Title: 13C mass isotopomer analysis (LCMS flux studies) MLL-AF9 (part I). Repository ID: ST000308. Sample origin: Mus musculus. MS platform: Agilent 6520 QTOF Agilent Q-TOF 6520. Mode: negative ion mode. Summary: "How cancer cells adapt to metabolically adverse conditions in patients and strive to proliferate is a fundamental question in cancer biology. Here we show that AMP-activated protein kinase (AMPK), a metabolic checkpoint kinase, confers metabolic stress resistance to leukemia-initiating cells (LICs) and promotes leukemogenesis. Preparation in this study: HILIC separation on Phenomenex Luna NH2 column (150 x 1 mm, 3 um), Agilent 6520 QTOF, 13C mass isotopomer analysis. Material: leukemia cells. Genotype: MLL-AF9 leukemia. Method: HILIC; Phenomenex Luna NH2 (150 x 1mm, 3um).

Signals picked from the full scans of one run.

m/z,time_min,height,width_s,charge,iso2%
737.338,2.22,4.9e3,18,-,-
715.586,2.22,3.7e3,5,-,-
707.571,2.22,2.6e3,10,-,-
712.622,2.22,2.3e3,9,-,-
647.507,2.22,1.7e3,12,-,-
739.337,2.24,3.9e3,17,-,-
672.596,2.24,3.5e3,22,-,-
706.584,2.24,3.3e3,9,-,-
165.040,2.24,3.0e3,23,-,-
386.832,2.24,2.0e3,11,-,-
747.375,2.24,1.6e3,15,-,-
438.310,2.24,1.4e3,10,-,-
775.624,2.24,1.4e3,14,-,-
616.503,2.24,1.2e3,4,-,-
805.985,2.26,5.6e3,17,-,-
710.630,2.26,3.5e3,23,-,-
392.827,2.26,3.0e3,12,-,-
426.788,2.26,2.9e3,11,-,-
737.551,2.26,2.8e3,17,-,-
711.608,2.26,2.8e3,7,-,-
749.601,2.26,2.6e3,4,-,-
615.482,2.26,2.6e3,6,-,-
579.359,2.26,2.6e3,22,-,-
771.642,2.26,2.5e3,12,1,77
705.993,2.26,2.0e3,21,-,-
727.993,2.26,2.0e3,14,-,-
855.977,2.26,1.9e3,17,-,-
466.299,2.26,1.8e3,12,-,-
249.160,2.26,1.5e3,7,-,-
428.785,2.26,1.5e3,10,-,-
705.549,2.27,6.0e3,14,-,-
617.487,2.27,4.9e3,9,1,44
685.433,2.27,4.8e3,7,1,-
753.556,2.27,4.7e3,30,-,-
390.829,2.27,4.7e3,9,-,-
695.174,2.27,4.6e3,8,1,54
223.027,2.27,4.3e3,24,1,-
397.090,2.27,4.1e3,7,-,-
388.831,2.27,4.0e3,12,-,-
452.161,2.27,3.8e3,8,-,-
383.066,2.27,3.2e3,7,-,-
239.059,2.27,3.2e3,25,-,-
422.792,2.27,2.9e3,13,-,-
745.625,2.27,2.9e3,10,1,-
694.633,2.27,2.7e3,20,-,-
674.580,2.27,2.7e3,8,-,-
385.064,2.27,2.6e3,8,-,-
121.032,2.27,2.5e3,18,-,-
455.060,2.27,2.4e3,7,-,-
827.576,2.27,2.4e3,14,1,89
589.168,2.27,2.4e3,11,-,-
589.458,2.27,2.1e3,6,-,-
982.991,2.27,1.9e3,18,-,-
433.139,2.27,1.8e3,22,-,-
739.545,2.27,1.8e3,8,-,-
719.602,2.27,1.7e3,14,-,-
761.577,2.27,1.4e3,19,-,-
247.052,2.29,1.9e3,6,-,-
590.478,2.29,1.4e3,13,-,-
522.109,2.31,6.1e3,4,1,-
579.077,2.31,5.7e3,4,1,-
659.198,2.31,5.3e3,6,-,-
401.052,2.31,4.7e3,3,-,-
211.079,2.31,4.4e3,6,-,-
713.187,2.31,4.3e3,6,1,59
539.142,2.31,3.7e3,5,1,-
593.130,2.31,3.2e3,4,-,-
306.152,2.31,3.1e3,5,-,-
369.239,2.31,3.0e3,29,-,-
419.082,2.31,2.2e3,5,-,-
93.034,2.31,2.2e3,7,-,-
595.128,2.31,2.0e3,4,-,-
653.096,2.31,1.8e3,6,-,-
311.116,2.31,1.8e3,8,-,-
773.153,2.31,1.7e3,6,-,-
605.327,2.31,1.7e3,5,-,-
553.193,2.31,1.5e3,27,-,-
775.151,2.31,1.4e3,7,-,-
514.309,2.32,5.3e3,6,-,-
572.321,2.32,3.8e3,4,-,-
536.318,2.32,3.8e3,6,-,-
224.067,2.32,3.8e3,6,-,-
844.949,2.32,3.2e3,5,-,-
598.346,2.32,2.5e3,6,-,-
464.314,2.32,2.1e3,5,-,-
624.385,2.32,1.7e3,4,-,-
630.374,2.32,1.5e3,5,-,-
1051.653,2.34,5.6e3,5,1,-
515.319,2.34,5.1e3,5,-,-
281.247,2.34,3.4e3,7,-,-
628.365,2.34,3.1e3,5,-,-
1037.671,2.34,3.1e3,6,-,-
1079.682,2.34,3.0e3,5,-,-
1077.696,2.34,2.6e3,4,-,-
513.321,2.34,2.6e3,4,-,-
894.944,2.34,2.6e3,5,-,-
944.942,2.34,2.5e3,5,-,-
360.310,2.34,2.5e3,5,-,-
794.951,2.34,2.3e3,5,-,-
694.957,2.34,2.2e3,5,-,-
